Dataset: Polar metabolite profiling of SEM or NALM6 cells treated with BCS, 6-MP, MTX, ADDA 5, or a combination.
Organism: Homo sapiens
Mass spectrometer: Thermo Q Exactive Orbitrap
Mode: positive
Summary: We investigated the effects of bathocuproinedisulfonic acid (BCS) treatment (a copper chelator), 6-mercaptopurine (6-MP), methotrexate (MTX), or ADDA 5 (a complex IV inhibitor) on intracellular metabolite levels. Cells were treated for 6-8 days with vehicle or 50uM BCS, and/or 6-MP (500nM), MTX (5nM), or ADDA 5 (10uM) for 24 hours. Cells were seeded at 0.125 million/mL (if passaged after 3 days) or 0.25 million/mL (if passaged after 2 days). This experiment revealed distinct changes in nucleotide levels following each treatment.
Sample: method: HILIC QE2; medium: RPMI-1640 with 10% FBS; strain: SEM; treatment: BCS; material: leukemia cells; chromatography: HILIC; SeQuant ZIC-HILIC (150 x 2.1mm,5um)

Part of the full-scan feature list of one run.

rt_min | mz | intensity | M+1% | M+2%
6.51 | 75.055 | 5.7e5 | - | -
6.51 | 152.056 | 2.0e5 | - | -
6.51 | 365.997 | 1.4e5 | - | -
6.51 | 680.478 | 1.3e5 | - | -
6.54 | 99.055 | 1.5e6 | - | -
6.54 | 99.075 | 1.4e6 | - | -
6.54 | 100.063 | 1.3e6 | - | -
6.54 | 111.066 | 1.1e6 | - | -
6.54 | 87.055 | 1.0e6 | - | -
6.54 | 115.050 | 8.4e5 | - | -
6.54 | 115.087 | 6.9e5 | - | -
6.54 | 100.087 | 6.2e5 | - | -
6.54 | 155.093 | 6.0e5 | - | -
6.54 | 109.076 | 4.8e5 | - | -
6.54 | 107.060 | 4.3e5 | - | -
6.54 | 86.084 | 4.0e5 | - | -
6.54 | 114.102 | 2.7e5 | - | -
6.54 | 111.079 | 2.0e5 | - | -
6.54 | 143.101 | 1.7e5 | - | -
6.54 | 199.119 | 1.4e5 | - | -
6.56 | 132.102 | 1.1e6 | - | -
6.56 | 84.044 | 1.0e6 | - | -
6.56 | 131.081 | 7.3e5 | - | -
6.56 | 109.063 | 4.3e5 | - | -
6.64 | 102.128 | 2.0e5 | - | -
6.64 | 349.123 | 1.7e5 | - | -
6.66 | 262.092 | 1.3e6 | 10 | -
6.66 | 152.057 | 1.2e6 | - | -
6.66 | 225.087 | 9.8e5 | 8 | -
6.66 | 171.113 | 9.1e5 | - | -
6.66 | 445.108 | 8.8e5 | - | -
6.66 | 204.086 | 8.4e5 | - | -
6.66 | 460.041 | 6.5e5 | - | -
6.66 | 228.195 | 5.7e5 | - | -
6.66 | 317.097 | 5.5e5 | - | -
6.66 | 212.055 | 5.1e5 | - | -
6.66 | 178.123 | 4.3e5 | - | -
6.66 | 493.119 | 4.1e5 | - | -
6.66 | 187.071 | 3.9e5 | - | -
6.66 | 218.066 | 3.5e5 | - | -
6.66 | 177.087 | 3.2e5 | - | -
6.66 | 197.056 | 2.8e5 | - | -
6.66 | 126.055 | 2.8e5 | - | -
6.66 | 341.047 | 2.1e5 | - | -
6.66 | 178.050 | 2.1e5 | - | -
6.66 | 482.122 | 1.9e5 | - | -
6.66 | 135.080 | 1.8e5 | - | -
6.66 | 285.094 | 1.7e5 | - | -
6.66 | 318.129 | 1.5e5 | - | -
6.66 | 467.090 | 1.5e5 | - | -
6.66 | 166.071 | 1.4e5 | - | -
6.66 | 562.076 | 1.3e5 | - | -
6.66 | 197.044 | 1.3e5 | - | -
6.71 | 87.092 | 1.2e6 | - | -
6.71 | 99.055 | 9.1e5 | - | -
6.71 | 97.076 | 7.7e5 | - | -
6.71 | 103.086 | 5.9e5 | - | -
6.71 | 153.077 | 5.6e5 | - | -
6.71 | 124.082 | 5.6e5 | - | -
6.71 | 117.066 | 5.2e5 | - | -
6.71 | 114.066 | 3.7e5 | - | -
6.76 | 146.045 | 8.7e5 | - | -
6.76 | 226.180 | 8.0e5 | - | -
6.76 | 836.913 | 4.9e5 | - | -
6.76 | 128.034 | 2.8e5 | - | -
6.76 | 201.051 | 2.0e5 | - | -
6.76 | 287.123 | 1.8e5 | - | -
6.76 | 165.087 | 1.3e5 | - | -
6.81 | 163.098 | 1.4e6 | - | -
6.81 | 99.079 | 1.2e6 | - | -
6.81 | 123.079 | 8.8e5 | - | -
6.81 | 149.095 | 1.4e5 | - | -
6.84 | 203.139 | 9.2e5 | - | -
6.84 | 269.099 | 9.0e5 | - | -
6.84 | 276.195 | 6.9e5 | - | -
6.84 | 410.101 | 6.6e5 | 19 | -
6.84 | 296.131 | 5.8e5 | - | -
6.84 | 202.119 | 5.5e5 | - | -
6.84 | 280.136 | 5.1e5 | - | -
6.84 | 420.331 | 4.8e5 | - | -
6.84 | 385.069 | 4.4e5 | - | -
6.84 | 134.081 | 3.8e5 | - | -
6.84 | 239.139 | 3.8e5 | - | -
6.84 | 561.073 | 3.7e5 | - | -
6.84 | 253.081 | 2.8e5 | - | -
6.84 | 188.055 | 2.6e5 | - | -
6.84 | 591.084 | 2.6e5 | - | -
6.84 | 200.055 | 2.5e5 | - | -
6.84 | 365.090 | 2.2e5 | - | -
6.84 | 246.097 | 2.1e5 | - | -
6.84 | 264.107 | 2.0e5 | - | -
6.84 | 246.108 | 2.0e5 | - | -
6.84 | 461.357 | 1.8e5 | - | -
6.84 | 721.505 | 1.8e5 | - | -
6.84 | 276.107 | 1.8e5 | - | -
6.84 | 437.079 | 1.7e5 | - | -
6.84 | 522.081 | 1.4e5 | - | -
6.86 | 182.045 | 5.0e5 | - | -
6.86 | 124.123 | 1.4e5 | - | -
6.91 | 300.068 | 1.0e6 | - | -
